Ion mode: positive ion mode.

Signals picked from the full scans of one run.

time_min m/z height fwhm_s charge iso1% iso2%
0.27 203.223 5.5e5 3 1 9 -
0.28 129.139 1.4e5 3 1 6 -
0.28 112.112 8.8e4 3 1 6 -
0.31 110.008 3.1e5 2 - - -
0.31 128.020 2.0e5 2 - - -
0.31 242.002 1.3e5 2 1 27 -
0.31 123.040 6.3e4 2 - - -
0.32 130.087 3.4e5 1 1 5 -
0.32 147.113 7.7e4 1 - - -
0.32 420.972 5.2e4 1 - - -
0.33 223.026 4.4e5 1 1 5 -
0.33 207.051 1.8e5 1 1 6 -
0.33 359.002 1.3e5 1 1 6 11
0.33 374.978 1.0e5 1 - - -
0.33 206.886 2.1e5 1 - - -
0.33 274.877 2.0e5 1 - - -
0.33 122.924 1.5e5 1 - - -
0.33 235.059 1.2e5 2 - - -
0.33 290.850 9.8e4 1 - - -
0.33 231.988 8.3e4 2 - - -
0.33 494.814 7.9e4 1 - - -
0.33 190.913 7.2e4 1 - - -
0.33 510.789 7.1e4 1 - - -
0.33 426.828 7.0e4 1 - - -
0.33 410.853 5.4e4 1 - - -
0.34 251.032 2.6e5 1 - - -
0.34 239.921 5.8e4 1 - - -
0.34 201.936 1.2e5 1 - - -
0.35 175.119 1.1e6 2 1 6 -
0.35 222.031 4.2e5 1 - - -
0.35 104.107 9.0e5 2 1 4 -
0.35 206.057 8.4e4 2 - - -
0.35 358.189 5.6e4 1 - - -
0.36 184.074 2.4e6 2 1 3 1
0.36 162.113 1.4e6 2 1 6 -
0.36 185.075 1.1e5 3 1 14 -
0.36 291.133 8.9e4 2 - - -
0.36 367.143 6.9e4 1 1 9 -
0.36 130.050 2.2e5 1 1 5 -
0.36 148.060 7.9e4 2 1 5 -
0.37 118.086 5.2e5 2 1 4 -
0.37 98.985 1.3e5 3 - - -
0.37 132.077 1.9e6 2 1 4 -
0.37 203.152 2.5e5 2 - - -
0.37 287.246 1.9e5 2 - - -
0.38 116.071 9.9e4 2 1 5 -
0.38 90.054 8.5e4 2 1 3 -
0.38 134.119 3.5e5 2 1 5 -
0.39 144.104 2.8e5 2 1 5 -
0.39 348.072 9.7e4 3 1 10 -
0.39 230.097 6.0e4 2 1 16 -
0.39 371.059 5.4e4 2 - - -
0.40 160.134 8.2e4 1 1 8 -
0.41 204.124 3.3e5 2 - - -
0.43 177.957 1.2e5 9 1 2 -
0.52 214.920 9.4e5 1 - - -
0.52 84.960 8.8e5 1 - - -
0.54 113.035 6.9e4 1 - - -
0.54 205.100 6.1e4 2 - - -
0.55 169.035 1.3e5 2 - - -
0.55 174.992 1.3e5 3 1 4 -
0.55 219.020 1.2e5 2 1 5 -
0.56 204.123 3.6e5 2 1 7 -
0.57 123.056 1.5e6 2 1 4 -
0.58 133.033 1.5e5 2 - - -
0.58 150.059 6.2e4 2 1 5 -
0.59 159.027 1.5e5 4 1 5 -
0.60 137.048 3.6e6 3 - - -
0.60 138.048 3.3e5 3 1 2 -
0.60 119.035 1.1e5 2 - - -
0.60 137.318 8.9e4 2 - - -
0.60 220.999 1.6e5 3 1 7 -
0.68 153.041 5.9e5 3 1 4 -
0.68 348.072 2.2e5 3 1 9 2
0.68 130.050 6.2e4 3 - - -
0.76 202.180 7.6e4 4 1 11 -
0.83 152.056 9.5e4 8 - - -
0.84 329.027 1.3e5 6 1 10 -
0.84 267.059 3.2e5 4 - - -
0.86 136.076 4.1e5 4 - - -
0.86 165.054 2.8e5 4 1 8 -
0.86 182.081 2.6e5 4 1 8 -
0.86 123.044 1.6e5 4 1 6 -
0.86 119.048 1.4e5 4 1 7 -
0.86 147.044 1.1e5 4 1 7 -
0.87 165.057 2.8e5 3 1 8 -
1.00 132.102 8.4e4 3 1 6 -
1.00 216.056 7.3e4 2 1 7 -
1.02 214.920 9.6e5 1 1 4 -
1.02 84.960 8.8e5 1 - - -
1.02 344.879 1.7e5 2 - - -
1.02 232.930 1.0e5 1 - - -
1.02 298.045 1.0e5 1 - - -
1.25 268.103 4.2e5 5 1 9 1
1.25 136.063 1.3e5 5 1 5 -
1.48 152.058 2.6e5 5 - - -
1.48 137.047 8.5e5 6 1 4 -
1.48 291.070 3.9e5 7 1 9 1
1.48 559.150 3.6e5 5 1 17 3
1.48 307.045 1.1e5 9 1 9 6
